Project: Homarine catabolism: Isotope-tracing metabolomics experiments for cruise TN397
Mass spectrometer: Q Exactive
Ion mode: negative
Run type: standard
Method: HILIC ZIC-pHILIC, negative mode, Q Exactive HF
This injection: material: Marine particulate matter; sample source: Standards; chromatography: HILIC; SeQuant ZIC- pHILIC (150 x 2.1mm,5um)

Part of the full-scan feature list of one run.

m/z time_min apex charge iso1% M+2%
164.0347 7.46 5.2e4 - - -
123.9941 7.46 3.3e4 - - -
97.9470 7.47 6.8e4 - - -
427.1061 7.49 4.8e4 - - -
200.0309 7.49 4.6e4 - - -
61.1149 7.50 2.0e5 - - -
168.0329 7.50 1.7e5 - - -
320.0924 7.50 6.4e4 - - -
152.0015 7.52 3.8e5 - - -
118.9410 7.52 1.0e5 - - -
117.9277 7.52 5.1e4 - - -
94.9307 7.52 4.6e4 - - -
214.0773 7.52 3.9e4 - - -
115.0042 7.52 3.6e4 - - -
61.0175 7.54 4.2e5 - - -
170.9962 7.54 1.4e5 - - -
79.9562 7.54 1.3e5 - - -
114.9347 7.54 6.9e4 - - -
349.1113 7.55 6.2e4 - - -
210.0784 7.55 4.8e4 - - -
293.1765 7.57 4.4e4 - - -
114.9352 7.58 7.4e4 - - -
156.0560 7.58 3.7e4 - - -
300.9796 7.60 3.9e4 - - -
61.0269 7.61 8.7e4 - - -
115.0502 7.63 4.2e4 - - -
61.0174 7.64 3.9e5 - - -
146.0715 7.66 4.4e5 - - -
179.0568 7.66 6.0e4 - - -
137.0460 7.66 5.7e4 - - -
129.0296 7.67 6.6e4 - - -
173.9569 7.67 5.6e4 - - -
171.1383 7.69 4.9e4 - - -
215.0096 7.69 4.3e4 - - -
239.1400 7.72 5.3e4 - - -
149.0824 7.72 3.4e4 - - -
66.0085 7.75 3.4e5 - - -
174.0666 7.75 4.9e4 - - -
112.0393 7.75 4.8e4 - - -
116.0342 7.75 4.3e4 - - -
239.1128 7.75 4.1e4 - - -
101.0345 7.76 5.4e4 - - -
79.0289 7.76 4.7e4 - - -
164.0347 7.76 3.4e4 - - -
156.0560 7.78 4.0e4 - - -
61.0272 7.80 9.1e4 - - -
320.0477 7.80 6.0e4 - - -
176.9896 7.81 1.6e5 - - -
478.1614 7.81 7.4e4 - - -
110.0237 7.81 5.5e4 - - -
100.0029 7.81 5.1e4 - - -
199.0733 7.81 3.1e4 - - -
138.0300 7.83 6.9e4 - - -
93.0196 7.83 5.3e4 - - -
112.0141 7.83 5.0e4 - - -
213.0879 7.83 4.4e4 - - -
199.1700 7.83 4.3e4 - - -
238.9906 7.84 8.3e4 - - -
79.9562 7.84 5.5e4 - - -
126.0550 7.84 5.1e4 - - -
268.0772 7.86 4.7e5 - - -
116.0468 7.86 2.1e5 - - -
200.0938 7.86 7.0e4 - - -
216.0891 7.86 5.3e4 - - -
85.0032 7.86 4.4e4 - - -
201.0777 7.86 3.8e4 - - -
289.0931 7.87 1.7e5 - - -
185.0826 7.87 7.6e4 - - -
76.0028 7.87 7.4e4 - - -
535.1550 7.87 5.2e4 - - -
445.0713 7.87 4.3e4 - - -
164.0823 7.87 4.2e4 - - -
238.1276 7.87 3.5e4 - - -
82.9598 7.89 7.2e4 - - -
268.0702 7.89 5.2e4 - - -
96.0192 7.89 5.0e4 - - -
183.0670 7.89 4.9e4 - - -
83.0127 7.89 4.7e4 - - -
210.0784 7.89 4.3e4 - - -
135.0303 7.90 4.7e5 1 7 -
289.0558 7.90 4.4e4 - - -
239.1129 7.90 3.5e4 - - -
124.0149 7.90 3.4e4 - - -
233.1029 7.91 2.2e5 - - -
61.0269 7.91 7.9e4 - - -
257.9393 7.91 7.0e4 - - -
470.1899 7.91 6.1e4 - - -
140.0708 7.91 4.8e4 - - -
95.9832 7.91 4.6e4 - - -
94.0035 7.91 3.7e4 - - -
242.1039 7.91 3.5e4 - - -
76.9868 7.93 2.7e5 - - -
68.0242 7.93 5.5e4 - - -
269.0792 7.93 5.3e4 - - -
228.0698 7.93 5.2e4 - - -
126.0299 7.93 4.7e4 - - -
109.0509 7.95 5.0e4 - - -
225.0892 7.96 5.9e4 - - -
158.0716 7.96 3.9e4 - - -
61.1148 7.98 2.4e5 - - -
